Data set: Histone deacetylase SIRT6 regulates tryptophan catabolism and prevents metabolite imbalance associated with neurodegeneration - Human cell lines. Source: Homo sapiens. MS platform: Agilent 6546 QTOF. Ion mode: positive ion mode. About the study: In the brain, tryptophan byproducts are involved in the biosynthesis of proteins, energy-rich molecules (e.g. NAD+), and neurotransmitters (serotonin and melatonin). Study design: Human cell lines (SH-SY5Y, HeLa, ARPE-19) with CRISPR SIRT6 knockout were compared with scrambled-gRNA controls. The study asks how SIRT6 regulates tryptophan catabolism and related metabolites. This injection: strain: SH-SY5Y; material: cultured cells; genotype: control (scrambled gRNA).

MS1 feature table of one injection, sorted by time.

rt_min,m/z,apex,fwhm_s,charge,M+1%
6.86,841.749,1.8e4,5,-,-
6.86,860.463,1.5e4,6,-,-
6.86,514.248,1.4e4,5,-,-
6.88,265.154,4.5e4,5,-,-
6.88,275.146,3.6e4,8,-,-
6.88,300.192,2.9e4,5,-,-
6.88,721.500,1.8e4,6,-,-
6.88,863.030,1.7e4,16,-,-
6.90,863.316,5.8e4,9,-,-
6.90,158.117,5.7e4,6,-,-
6.90,729.375,4.0e4,6,-,-
6.90,729.232,4.0e4,6,-,-
6.90,863.173,3.6e4,10,-,-
6.90,729.518,3.3e4,6,-,-
6.90,850.602,3.1e4,6,3,86
6.90,729.088,2.8e4,6,-,-
6.90,850.435,2.4e4,5,3,117
6.90,996.503,2.2e4,5,-,-
6.90,840.089,2.1e4,9,3,76
6.90,711.789,2.0e4,9,-,-
6.90,829.752,2.0e4,11,3,154
6.90,711.361,1.9e4,10,-,-
6.90,958.447,1.9e4,5,-,-
6.90,755.528,1.6e4,10,-,-
6.92,549.510,1.1e5,8,-,-
6.92,549.288,9.4e4,5,3,92
6.92,863.460,8.3e4,9,-,-
6.92,263.139,8.1e4,5,-,-
6.92,549.733,6.0e4,6,-,-
6.92,996.903,5.6e4,9,-,-
6.92,992.106,5.3e4,5,-,-
6.92,997.104,5.2e4,9,-,-
6.92,827.257,4.5e4,5,3,103
6.92,832.583,4.5e4,13,-,-
6.92,996.704,4.3e4,8,-,-
6.92,832.749,4.1e4,9,-,-
6.92,997.304,3.8e4,6,-,-
6.92,709.363,3.7e4,5,-,-
6.92,549.176,3.6e4,6,-,-
6.92,786.213,3.5e4,6,-,-
6.92,549.844,3.4e4,6,-,-
6.92,907.925,3.3e4,6,3,144
6.92,786.068,3.2e4,6,-,-
6.92,916.911,3.2e4,6,3,101
6.92,832.917,3.0e4,11,-,-
6.92,713.930,3.0e4,8,-,-
6.92,827.090,3.0e4,5,3,153
6.92,713.785,3.0e4,8,-,-
6.92,755.654,3.0e4,10,-,-
6.92,709.506,3.0e4,5,-,-
6.92,786.354,2.9e4,6,-,-
6.92,401.202,2.8e4,6,-,-
6.92,728.043,2.7e4,5,-,-
6.92,714.073,2.7e4,8,-,-
6.92,713.642,2.7e4,13,-,-
6.92,728.211,2.7e4,6,-,-
6.92,916.745,2.6e4,8,3,136
6.92,829.919,2.6e4,5,3,104
6.92,709.221,2.6e4,5,-,-
6.92,785.925,2.4e4,5,-,-
6.92,711.646,2.4e4,5,-,-
6.92,907.758,2.3e4,6,3,210
6.92,995.901,2.3e4,5,-,-
6.92,999.098,2.3e4,13,-,-
6.92,833.085,2.2e4,11,-,-
6.92,786.497,2.2e4,5,-,-
6.92,968.282,2.2e4,5,-,-
6.92,415.218,2.1e4,5,-,-
6.92,714.215,2.1e4,6,-,-
6.92,711.501,2.0e4,6,-,-
6.92,410.155,1.9e4,8,-,-
6.92,778.509,1.9e4,5,-,-
6.92,778.653,1.9e4,5,-,-
6.92,839.921,1.8e4,5,3,80
6.92,999.297,1.8e4,10,-,-
6.92,968.450,1.7e4,5,-,-
6.92,995.702,1.6e4,5,-,-
6.92,907.327,1.6e4,5,-,-
6.92,833.250,1.5e4,8,-,-
6.92,996.102,1.5e4,6,-,-
6.92,907.472,1.4e4,6,-,-
6.94,756.281,8.1e4,8,-,-
6.94,330.202,7.2e4,5,-,-
6.94,755.905,6.6e4,9,2,91
6.94,755.779,4.3e4,9,1,60
6.94,200.035,3.6e4,5,-,-
6.94,389.178,2.4e4,5,-,-
6.94,672.028,2.4e4,8,3,104
6.94,672.139,2.3e4,8,3,87
6.94,868.460,2.0e4,13,-,-
6.94,624.325,1.9e4,5,-,-
6.94,671.917,1.8e4,5,3,126
6.94,241.104,1.7e4,8,-,-
6.94,873.453,1.5e4,5,-,-
6.96,864.463,1.2e5,8,1,46
6.96,421.174,8.8e4,6,-,-
6.96,756.156,8.2e4,8,-,-
6.96,756.031,7.3e4,9,2,69
6.96,364.702,6.8e4,6,2,50
6.96,757.657,3.4e4,9,2,53
